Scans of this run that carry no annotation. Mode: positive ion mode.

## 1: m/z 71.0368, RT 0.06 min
[53.0029, 2],[53.0394, 8],[54.0346, 10],
[54.5268, 2],[55.0183, 31],[55.0547, 88],
[56.0502, 3],[56.9652, 100],[57.0577, 17],
[57.5054, 2],[58.5053, 3],[59.0382, 2],
[59.9310, 4],[60.9585, 3],[67.5108, 11],
[69.0462, 2],[71.0330, 12],[71.0367, 55]

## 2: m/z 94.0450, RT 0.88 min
[56.9652, 4],[57.0339, 2],[58.9981, 1],
[62.0241, 3],[67.0545, 2],[71.0293, 100],
[72.0281, 16],[77.0086, 1],[80.0345, 26],
[81.0332, 4],[84.0151, 2]

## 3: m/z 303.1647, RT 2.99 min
[81.0700, 4],[86.0965, 4],[93.0700, 3],
[95.0855, 7],[107.0855, 4],[109.1013, 4],
[119.0856, 4],[121.1013, 4],[124.0759, 20],
[126.0220, 5],[133.1015, 3],[137.0598, 4],
[138.0915, 5],[145.1012, 4],[147.1168, 3],
[166.0863, 6],[180.1020, 100],[181.1056, 10],
[239.1792, 4],[257.1288, 6],[257.1897, 5],
[285.1837, 4]

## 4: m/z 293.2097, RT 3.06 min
[67.0546, 43],[69.0702, 41],[71.0858, 44],
[79.0544, 33],[81.0700, 71],[91.0542, 32],
[93.0699, 55],[95.0491, 42],[95.0855, 60],
[99.0804, 45],[105.0699, 57],[107.0856, 35],
[109.1013, 33],[119.0858, 45],[123.0805, 100],
[133.1014, 38],[151.0757, 46],[151.1118, 88],
[159.1169, 36],[177.1277, 42],[231.1377, 39],
[275.1998, 76]

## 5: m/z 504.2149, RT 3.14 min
[70.0654, 2],[72.0810, 1],[81.0700, 1],
[86.0964, 3],[108.0808, 5],[120.0809, 1],
[121.1011, 1],[122.0965, 1],[126.0220, 1],
[136.0760, 1],[148.0757, 2],[159.1169, 1],
[210.0433, 1],[212.1069, 4],[226.1224, 4],
[228.1415, 1],[254.1170, 13],[255.1204, 3],
[379.0864, 4],[379.1320, 100],[380.1351, 26],
[381.1311, 5]

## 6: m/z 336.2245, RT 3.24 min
[81.0699, 54],[91.0542, 58],[95.0855, 71],
[105.0699, 50],[107.0855, 69],[109.1012, 75],
[121.1027, 49],[124.0759, 61],[133.1014, 53],
[147.1170, 58],[209.1328, 100],[227.1431, 57],
[259.2051, 69],[260.2083, 58],[273.1844, 85],
[288.2035, 48],[305.2100, 63],[306.2133, 72],
[317.2102, 60],[318.2130, 67],[319.1955, 48],
[319.2445, 61]

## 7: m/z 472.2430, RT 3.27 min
[86.0964, 6],[103.0390, 1],[124.0758, 5],
[166.0860, 2],[168.0654, 5],[180.1019, 100],
[181.1053, 12],[199.1806, 1],[227.1752, 1],
[245.1860, 1],[303.1693, 26],[304.1726, 6],
[347.1598, 24],[348.1632, 6],[472.2442, 3]

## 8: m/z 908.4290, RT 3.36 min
[126.0220, 42],[159.1189, 6],[199.1487, 8],
[208.0637, 13],[209.1327, 17],[213.1637, 10],
[225.1671, 4],[227.1432, 16],[227.1823, 5],
[241.1987, 5],[319.2416, 23],[320.2441, 7],
[337.2519, 49],[338.2562, 10],[343.1642, 9],
[344.1764, 4],[462.2671, 100],[463.2705, 30],
[464.2677, 6],[480.2774, 28],[481.2817, 9],
[498.2895, 8]

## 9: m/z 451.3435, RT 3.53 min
[62.0605, 88],[81.0700, 94],[86.0966, 59],
[93.0709, 58],[95.0855, 76],[99.0804, 63],
[107.0868, 85],[109.1013, 74],[119.0857, 66],
[121.1027, 71],[126.0222, 48],[133.1015, 60],
[135.1169, 51],[145.1013, 63],[147.1171, 49],
[159.1190, 69],[253.1949, 70],[379.2999, 61],
[397.3105, 100],[398.3094, 54],[415.3214, 95],
[416.3194, 77]

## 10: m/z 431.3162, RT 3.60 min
[69.0702, 66],[81.0700, 95],[95.0855, 93],
[99.0805, 52],[107.0856, 81],[109.1013, 70],
[121.1013, 74],[133.1014, 64],[135.1170, 55],
[145.1014, 80],[147.1169, 76],[159.1167, 87],
[161.1324, 62],[173.1327, 56],[211.1485, 65],
[253.1948, 95],[255.2102, 92],[271.2050, 100],
[273.2206, 49],[395.2950, 100],[397.3109, 54],
[413.3058, 82]

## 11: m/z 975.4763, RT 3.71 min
[95.0855, 2],[101.0597, 2],[145.1013, 3],
[147.1169, 3],[159.1167, 4],[161.1323, 2],
[199.1484, 2],[211.1487, 2],[229.1585, 3],
[259.1686, 3],[335.2364, 11],[336.2399, 4],
[337.2518, 4],[353.2473, 40],[354.2508, 14],
[355.2626, 22],[371.2580, 100],[372.2615, 32],
[373.2720, 16],[389.2687, 5],[391.2842, 6],
[453.2313, 3]

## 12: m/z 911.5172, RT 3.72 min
[95.0856, 4],[145.1010, 3],[157.1010, 4],
[159.1169, 5],[211.1482, 4],[317.2277, 5],
[335.2364, 17],[336.2403, 3],[351.2319, 8],
[353.2473, 63],[354.2507, 11],[355.2624, 10],
[369.2422, 10],[371.2580, 100],[372.2614, 20],
[373.2731, 6],[387.2533, 7],[389.2686, 37],
[390.2712, 6],[407.2794, 9],[424.3061, 18],
[425.3091, 5]

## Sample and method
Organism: Mus musculus
Acquired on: Q-Exactive
Preparation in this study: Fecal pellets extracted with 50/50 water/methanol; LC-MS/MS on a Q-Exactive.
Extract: 50/50 water/methanol
Time: collection 9
Dose: 8 weeks
Genotype: LDLR knockout
Treatment: room air control
Material: feces
Cage: 3
Setting: On counter
Latitude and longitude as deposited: 32.84 N, 117.26 W
Medium: high-fat diet
Project: Mouse Fecal Metabolites
Tags: Mouse, Fecal, Feces
